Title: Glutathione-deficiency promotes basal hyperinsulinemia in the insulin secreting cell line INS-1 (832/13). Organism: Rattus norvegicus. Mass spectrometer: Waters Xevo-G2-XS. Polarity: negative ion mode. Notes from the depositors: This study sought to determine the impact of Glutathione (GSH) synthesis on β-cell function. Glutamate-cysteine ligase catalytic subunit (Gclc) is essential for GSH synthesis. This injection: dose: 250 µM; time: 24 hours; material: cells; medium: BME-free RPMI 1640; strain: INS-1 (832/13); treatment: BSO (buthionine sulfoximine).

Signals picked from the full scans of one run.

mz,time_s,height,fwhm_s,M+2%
1179.581,452,4.0e4,2,-
132.029,452,2.0e4,8,-
786.044,452,8.2e3,3,-
203.103,452,7.9e3,8,-
232.950,452,7.6e3,4,-
431.142,452,5.6e3,6,23
429.126,452,1.5e4,2,-
320.657,452,1.3e4,2,-
136.963,452,1.2e4,20,-
642.321,452,1.1e4,3,9
362.119,452,7.0e3,2,-
482.101,452,5.0e3,2,-
380.677,453,3.6e4,3,-
438.019,453,1.2e4,2,-
421.147,453,1.0e4,2,-
850.076,453,6.8e3,3,-
784.346,453,5.0e3,3,-
236.904,453,9.9e3,5,-
601.294,453,7.5e3,3,-
911.777,453,5.0e3,2,-
243.061,453,2.4e4,3,-
244.045,453,1.3e4,3,-
405.114,453,1.0e4,1,-
751.332,453,6.5e3,3,-
423.126,453,5.7e3,2,-
302.064,454,5.6e4,3,-
563.030,454,5.2e3,4,-
318.094,454,8.3e3,6,-
457.052,454,5.0e3,5,-
173.008,454,6.3e4,11,-
286.068,456,6.2e4,3,-
304.078,456,5.5e4,3,-
247.055,456,7.9e3,4,-
294.993,456,2.5e4,11,-
229.044,456,1.4e4,3,-
129.018,456,1.2e4,12,-
289.113,456,9.3e3,3,-
271.104,456,5.1e3,3,-
402.042,456,4.9e3,2,-
191.270,457,3.8e4,9,-
406.990,457,6.6e3,4,-
130.998,457,5.3e3,10,-
147.028,457,5.0e3,13,-
337.040,457,7.6e3,6,-
295.993,457,5.4e3,9,-
296.982,457,1.2e4,7,-
665.293,458,1.1e4,3,-
196.975,458,6.4e4,2,-
372.970,458,6.3e3,11,17
152.985,458,1.1e4,3,-
403.362,459,3.7e4,3,-
441.031,459,1.4e4,4,-
404.309,459,8.7e3,2,-
424.975,459,8.1e3,2,-
308.978,459,6.5e3,5,-
511.072,459,6.2e3,3,-
384.985,459,3.6e4,3,-
218.945,459,2.2e4,6,-
480.971,459,1.6e4,3,10
444.950,459,7.2e3,3,-
404.450,459,5.9e3,2,-
596.057,459,5.1e3,3,-
518.983,459,1.3e4,4,-
323.028,459,5.5e3,9,-
840.401,459,4.9e3,3,-
707.823,460,5.8e3,4,-
667.824,460,1.0e4,2,-
667.572,460,7.2e3,3,-
620.053,461,4.1e4,2,4
577.010,461,1.1e4,3,-
533.020,461,9.5e3,2,-
1009.482,462,8.6e3,3,-
1008.485,462,1.5e4,2,-
340.020,462,1.0e4,3,-
913.914,462,1.4e4,2,-
296.869,462,8.1e3,9,-
762.367,462,6.0e3,3,-
254.911,463,7.8e3,9,-
314.881,463,5.7e3,9,-
417.015,463,5.5e3,2,-
236.901,463,1.5e4,2,-
604.068,463,1.3e4,2,-
491.093,463,6.2e3,3,-
234.914,463,2.5e4,7,-
254.914,463,7.7e3,7,-
294.879,463,6.7e3,7,-
625.223,463,2.1e4,2,7
236.904,463,1.6e4,4,-
1023.985,463,5.4e3,2,-
401.013,464,1.8e4,4,-
563.122,464,1.0e4,3,-
255.232,464,7.1e3,4,-
527.118,464,5.5e3,3,-
273.002,464,5.2e3,3,-
1072.514,464,8.0e4,2,-
489.991,464,2.0e4,4,-
738.249,464,1.7e4,2,9
714.671,464,1.5e4,2,-
611.205,464,1.1e4,2,-
508.177,464,5.7e3,3,-
